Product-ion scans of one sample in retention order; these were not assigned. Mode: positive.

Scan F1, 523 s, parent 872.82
strong (>30%): 158.96 177.12 225.49 226.95 267.12 439.26 596.02 658.18
medium (5-30%): 129.99 135.04 197.12 211.08 284.85 362.93 447.93 466.34 536.83 545.90 566.89 578.38 596.80 691.07

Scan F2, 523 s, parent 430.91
strong (>30%): 158.96 226.95 311.31
medium (5-30%): 90.98 108.83 134.11 158.56 184.89 196.84 225.15 229.19 311.28 316.77 321.25 375.19 383.21 398.28 428.32 428.35 429.35 431.30

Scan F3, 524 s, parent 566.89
strong (>30%): 90.98 158.96 226.95 230.93 381.29
medium (5-30%): 47.47 58.10 61.27 66.04 109.10 127.00 134.04 149.06 162.95 178.05 227.95 282.86 296.99 366.91 384.52 387.26 551.62

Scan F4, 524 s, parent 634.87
strong (>30%): 158.96 226.95
medium (5-30%): 73.05 86.79 116.07 123.27 146.56 152.14 161.02 162.94 227.96 228.96 231.92 243.94 274.61 311.30 379.21 403.32 430.93 569.37 590.04 634.58

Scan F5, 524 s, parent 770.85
strong (>30%): 158.97 226.95
medium (5-30%): 63.53 73.45 75.50 90.98 106.64 135.97 198.98 207.50 226.32 227.96 229.09 230.93 231.11 294.93 362.92 431.92 468.39 768.73 769.16 770.61

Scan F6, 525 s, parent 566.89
strong (>30%): 158.97 226.95
medium (5-30%): 68.88 87.99 90.98 112.22 159.96 165.06 165.58 227.96 235.13 295.08 325.98 335.24 466.28 497.26 507.33 563.37 564.85 565.31 565.39 566.62

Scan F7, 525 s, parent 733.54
strong (>30%): 158.96 226.95 553.39 691.41 733.55
medium (5-30%): 101.43 125.45 160.37 175.03 283.15 329.12 366.21 370.86 408.27 451.89 552.21 699.47 700.00 707.15 708.17 731.58 733.46

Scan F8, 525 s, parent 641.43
strong (>30%): 73.58 104.26 122.10 261.18 324.87 371.16 606.42 619.67 621.09 641.35 641.43 641.47 641.57
medium (5-30%): 216.92 226.97 263.13 297.13 301.21 311.29 538.83 606.38 635.28

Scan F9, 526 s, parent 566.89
strong (>30%): 158.96 226.95
medium (5-30%): 49.21 90.98 126.56 134.03 158.60 159.00 162.95 184.89 304.85 310.32 313.11 359.25 385.18 413.35 434.62 488.33 503.38 534.34 545.37 565.30

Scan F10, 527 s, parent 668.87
strong (>30%): 121.02 158.97 176.07 226.95 244.25 283.27 294.95 319.13 371.15 381.30 666.92 668.68
medium (5-30%): 115.08 141.10 179.07 249.19 312.30 327.20 384.29 492.82 613.50 669.10

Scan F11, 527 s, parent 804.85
strong (>30%): 158.96 226.95 780.89
medium (5-30%): 177.08 291.19 294.08 294.95 342.27 362.91 363.92 371.18 404.25 437.20 535.85 542.76 556.81 607.12 760.85 771.53 796.74 801.60 802.55

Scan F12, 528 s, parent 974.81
strong (>30%): 226.95 362.93
medium (5-30%): 132.99 158.96 230.94 328.79 356.72 368.97 371.15 420.85 430.92 431.42 448.24 474.22 511.96 588.81 588.93 592.85 626.59 638.82 739.96 975.15

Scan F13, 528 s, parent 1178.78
strong (>30%): 226.95 362.93 566.89
medium (5-30%): 144.87 202.92 242.92 261.31 342.36 430.91 439.16 465.21 498.91 499.91 549.30 569.23 636.17 661.49 770.86 871.99 887.71 894.90 1046.22

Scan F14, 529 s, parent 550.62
strong (>30%): 95.18 251.13 550.63
medium (5-30%): 46.81 158.96 162.96 168.99 179.00 180.99 183.10 190.98 207.13 277.14 287.13 295.14 298.35 299.36 435.22 476.27 491.38 508.27 519.35

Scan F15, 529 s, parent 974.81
strong (>30%): 226.95 294.95 362.93 430.92
medium (5-30%): 53.16 65.05 173.18 191.78 222.23 240.55 266.26 298.91 301.20 329.24 343.15 431.00 566.89 583.39 627.59 771.67 779.17 814.74

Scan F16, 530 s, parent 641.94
strong (>30%): 640.44 641.56 641.94
medium (5-30%): 90.36 135.00 158.97 175.95 231.98 294.93 311.29 324.86 371.16 439.16 439.20 460.85 514.31 569.49 572.51 605.90 608.73 619.11 640.40

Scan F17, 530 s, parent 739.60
strong (>30%): 71.41 99.02 128.95 158.97 226.95 249.21 256.61 286.99 302.21 315.23 345.28 362.91 381.30 382.31 423.94 496.33 530.42 557.59 639.52 672.43 700.32 739.67

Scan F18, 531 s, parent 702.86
strong (>30%): 158.97 226.95
medium (5-30%): 69.35 79.25 90.98 107.20 109.47 192.07 230.93 294.94 298.92 347.86 361.79 559.86 566.76 603.40 629.12 670.42 671.38 679.13 682.71 702.80

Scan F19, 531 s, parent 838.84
strong (>30%): 226.95
medium (5-30%): 48.83 78.52 158.57 158.96 202.10 226.99 227.97 265.96 294.95 355.02 362.27 362.92 403.32 430.91 430.99 434.88 483.17 498.90 607.52 640.42 735.50

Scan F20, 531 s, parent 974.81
strong (>30%): 226.95 362.93
medium (5-30%): 90.98 96.26 142.22 158.96 216.92 227.95 230.98 294.94 339.17 361.26 374.17 384.28 430.92 491.37 521.94 547.84 664.96 668.79 900.57 910.90

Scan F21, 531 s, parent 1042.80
strong (>30%): 226.95 362.93 430.91 498.91
medium (5-30%): 49.61 107.12 148.95 158.97 175.74 227.96 300.47 325.17 332.53 386.25 397.23 433.93 466.20 503.87 566.89 678.92 686.45 709.13

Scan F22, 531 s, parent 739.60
strong (>30%): 102.89 128.95 175.03 226.95 228.96 261.14 264.93 294.94 329.24 343.84 373.17 381.29 381.37 465.21 551.98 573.18 614.57 655.66 681.08 736.50 737.15 737.49

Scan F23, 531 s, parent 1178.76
strong (>30%): 226.95 294.94 362.93 430.91 430.95 566.88 716.23
medium (5-30%): 158.97 212.46 255.60 270.96 343.22 343.36 437.18 539.82 702.86 769.08 817.89 818.78 845.75 897.03 899.16

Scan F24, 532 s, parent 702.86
strong (>30%): 158.96 226.95
medium (5-30%): 89.81 90.98 131.06 159.97 164.94 165.10 227.96 233.11 294.95 298.91 334.86 356.24 362.93 452.81 677.49 699.46 700.47 700.51 702.54 702.57

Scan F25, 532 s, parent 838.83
strong (>30%): 226.95
medium (5-30%): 80.83 158.96 174.13 179.29 196.57 215.02 276.94 294.94 362.93 363.94 364.91 366.93 387.24 427.84 430.91 434.88 447.32 662.83 669.62 834.87 839.09

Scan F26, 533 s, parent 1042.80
strong (>30%): 90.98 158.96 226.95 362.93 430.91 498.91 634.87 685.42
medium (5-30%): 59.72 135.00 139.70 227.95 242.94 363.93 408.15 521.96 532.41 578.41 588.64 756.29 864.74 970.64

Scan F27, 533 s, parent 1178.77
strong (>30%): 226.95 317.19 362.92 404.16 430.91 498.91 561.77 566.89 702.90 966.05
medium (5-30%): 59.09 301.22 363.92 383.15 400.94 542.88 582.44 634.88 882.74 941.00 977.33 1136.65

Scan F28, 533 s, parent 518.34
strong (>30%): 136.13 137.06 138.25 139.07 158.96 167.88 174.12 175.97 181.41 197.11 235.14 252.88 363.30 385.17 385.21 402.84 418.26 458.31 469.32 499.35 516.38 518.34

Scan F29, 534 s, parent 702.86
strong (>30%): 158.97 226.95
medium (5-30%): 68.98 90.98 92.30 121.61 123.09 152.71 159.97 227.95 230.92 275.17 277.18 328.11 346.87 362.92 371.17 400.24 498.30 515.71 673.39 678.79

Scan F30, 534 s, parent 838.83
strong (>30%): 158.96 226.95 362.93
medium (5-30%): 137.75 159.97 227.96 237.08 294.95 318.96 345.23 386.22 388.87 430.92 431.91 455.67 490.36 507.12 611.25 678.78 751.67 816.19 839.14

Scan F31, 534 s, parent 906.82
strong (>30%): 226.95
medium (5-30%): 118.95 119.61 126.68 158.96 233.15 239.42 294.94 299.19 310.38 354.94 362.93 425.12 430.92 467.20 491.42 499.44 546.80 624.57 688.43 727.06 904.56

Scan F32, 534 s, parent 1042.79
strong (>30%): 226.95 362.93 430.91
medium (5-30%): 71.37 73.91 158.96 187.91 241.17 242.94 248.53 276.13 304.15 355.26 409.26 431.90 475.12 498.89 542.88 566.89 614.50 685.47 794.11

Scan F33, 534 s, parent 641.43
strong (>30%): 226.95 371.17 641.43 641.59
medium (5-30%): 158.94 158.96 178.99 180.99 226.98 283.27 304.94 322.22 437.20 591.02 605.88 609.39 621.01 634.59 638.76 639.41 639.74 641.49

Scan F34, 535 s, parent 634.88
strong (>30%): 158.96 226.95
medium (5-30%): 54.21 140.51 151.11 183.17 189.27 227.95 228.96 270.92 284.96 302.88 329.24 339.14 420.87 438.83 535.38 599.04 610.09 633.15 634.70 635.14

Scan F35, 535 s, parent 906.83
strong (>30%): 158.96 226.95 362.93 430.91
medium (5-30%): 159.97 162.67 177.29 193.00 197.94 227.96 231.15 237.11 431.92 432.94 556.76 566.94 608.88 683.51 697.73 787.87 810.82 841.58

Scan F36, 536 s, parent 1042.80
strong (>30%): 226.95
medium (5-30%): 152.69 158.96 189.05 270.97 278.55 362.93 363.93 379.22 396.09 430.91 430.99 498.17 498.90 566.89 634.90 685.44 686.44 725.44 727.77 796.78 1041.21

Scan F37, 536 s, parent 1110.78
strong (>30%): 226.95
medium (5-30%): 81.68 92.02 129.51 155.93 166.57 227.95 230.93 242.94 295.00 362.92 430.91 431.91 440.14 475.12 498.92 500.90 538.97 569.05 634.86 796.72 1077.74

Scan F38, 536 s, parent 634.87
strong (>30%): 158.97 226.95
medium (5-30%): 82.20 90.98 115.09 140.56 155.11 160.97 184.93 202.93 219.29 252.91 311.29 505.23 598.42 609.42 609.74 616.08 616.42 633.16 635.14 635.17

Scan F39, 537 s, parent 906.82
strong (>30%): 158.96 226.95 362.93
medium (5-30%): 85.29 120.52 177.17 187.80 228.96 277.20 294.95 298.94 299.92 317.96 352.80 430.91 447.89 498.90 634.86 636.79 651.87 689.96 706.66

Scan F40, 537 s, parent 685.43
strong (>30%): 130.34 151.14 158.96 164.13 276.42 279.13 299.00 305.25 331.17 366.93 443.10 475.33 561.30 649.44 664.60 682.47 683.51 683.63 685.44 685.53 685.59 685.62

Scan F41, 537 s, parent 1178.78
strong (>30%): 226.95 362.93 430.92 498.89
medium (5-30%): 53.05 103.03 105.52 149.83 158.97 228.95 254.95 270.97 415.15 634.88 636.05 758.77 773.47 792.78 863.04 867.08 970.66 1179.01

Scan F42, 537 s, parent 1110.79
strong (>30%): 226.95 363.93 430.92 498.90 702.86
medium (5-30%): 50.77 106.95 190.10 270.97 329.30 362.93 362.99 366.89 431.92 498.96 566.88 634.89 685.45 685.67 719.86 815.78 838.90

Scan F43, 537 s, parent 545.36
strong (>30%): 121.97 251.09 524.33 542.42 543.44 545.37 545.43
medium (5-30%): 129.14 131.72 133.99 178.99 184.88 187.09 191.00 202.98 276.94 308.80 368.81 443.30 487.41 495.82 543.50

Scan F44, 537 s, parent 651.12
strong (>30%): 158.96 212.02 226.95 243.94 280.90 298.93 352.91 392.05 403.22 450.80 465.18 547.58 570.79 581.34 617.87 622.36 622.52 624.76 648.43 649.43 651.24 651.44

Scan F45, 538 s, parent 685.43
strong (>30%): 158.97 226.95 685.44 685.52
medium (5-30%): 128.30 190.93 208.95 230.92 248.11 285.17 361.24 388.85 419.84 473.32 524.83 564.77 610.73 625.41 662.79 663.12 670.45 683.10

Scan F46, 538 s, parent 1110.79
strong (>30%): 128.81 226.95 227.97 294.94 362.92 430.91 430.91 498.89
medium (5-30%): 111.51 158.97 211.67 292.70 420.87 432.94 443.19 566.87 768.41 771.00 844.69 847.29 1102.76 1107.74

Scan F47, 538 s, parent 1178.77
strong (>30%): 158.97 226.95 294.95 362.92 430.91 498.90 566.89 906.83
medium (5-30%): 146.51 163.11 227.95 270.98 272.98 417.25 499.89 561.35 577.40 634.88 729.42 739.52 801.41 838.86

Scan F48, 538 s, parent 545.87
strong (>30%): 113.12 135.00 138.61 158.96 192.14 193.08 217.13 268.86 283.27 329.23 330.89 434.93 445.36 446.25 514.27 525.29 525.34 543.52 544.25 544.32 545.55 545.87

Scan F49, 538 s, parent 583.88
strong (>30%): 158.96 242.93 548.84 583.89
medium (5-30%): 60.13 107.97 128.95 133.27 142.94 174.94 197.34 206.13 226.95 243.93 245.88 289.08 348.34 379.12 394.86 428.96 458.81 480.84

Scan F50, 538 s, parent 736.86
strong (>30%): 104.30 106.42 158.96 226.95 263.16 380.75 427.36 430.91 693.82 736.48 736.99
medium (5-30%): 90.98 161.02 197.97 201.63 247.02 247.13 298.91 511.29 555.85 636.89 669.66

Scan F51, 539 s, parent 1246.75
strong (>30%): 226.95 362.93 430.91 498.90 566.88 872.03
medium (5-30%): 111.23 175.03 228.95 252.10 363.91 377.65 431.93 508.26 549.34 753.70 784.48 792.75 852.74 891.26 893.69 939.80

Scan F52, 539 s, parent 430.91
strong (>30%): 121.73 158.97 226.95
medium (5-30%): 90.98 159.19 160.97 163.10 184.89 212.13 215.05 251.68 307.04 311.31 312.27 361.22 371.17 375.39 376.51 429.30 431.26

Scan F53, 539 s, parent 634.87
strong (>30%): 158.97 226.95
medium (5-30%): 46.92 68.23 83.98 146.07 163.89 174.45 182.08 211.09 227.96 228.96 230.93 275.18 294.95 315.88 389.22 490.39 586.02 598.38 598.90 635.07

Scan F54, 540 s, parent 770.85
strong (>30%): 226.95
medium (5-30%): 52.70 107.36 115.49 158.96 294.93 362.93 437.18 519.34 566.91 767.70 767.81 768.49 768.67 770.64
weak (<5%): 46.94 217.00 235.14 354.90 363.94 422.86 728.69

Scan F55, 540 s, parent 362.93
strong (>30%): 111.08 158.96 160.97 226.94 305.21 361.20
medium (5-30%): 184.89 229.18 257.07 323.18

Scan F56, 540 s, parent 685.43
strong (>30%): 685.44
medium (5-30%): 116.08 158.96 189.09 214.70 219.10 226.95 230.93 252.88 273.99 375.13 415.18 465.22 503.33 534.02 651.45 664.06 682.80 683.45 683.78 685.61 685.74

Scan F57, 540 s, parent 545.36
strong (>30%): 545.36
medium (5-30%): 177.09 226.96 230.92 307.19 343.24 344.12 371.23 384.87 387.22 389.58 399.85 481.27 487.41 520.81 524.33 543.34 543.39 543.43 545.41 545.47 545.53

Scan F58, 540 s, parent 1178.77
strong (>30%): 226.95 294.95 362.93 430.91 498.92 566.88
medium (5-30%): 158.96 227.97 301.22 313.38 385.04 430.98 472.89 510.86 634.86 728.78 798.73 814.86 829.73 1036.99 1043.40 1154.31

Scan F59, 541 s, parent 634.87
strong (>30%): 158.96 226.95
medium (5-30%): 45.61 51.03 89.89 91.98 167.12 172.14 222.90 227.95 227.98 263.12 287.20 296.93 362.94 432.22 548.47 598.39 605.39 609.76 631.87 633.35

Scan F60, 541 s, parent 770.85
strong (>30%): 158.96 226.95
medium (5-30%): 72.68 73.42 79.03 91.15 115.09 126.18 150.03 227.96 286.40 294.94 362.92 393.15 398.87 430.91 498.89 701.47 710.68 714.77 739.44 770.65

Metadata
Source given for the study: Actinomyces
MS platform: maXis
Dataset: ICBG Stuffs Upload
Tags: proteomics
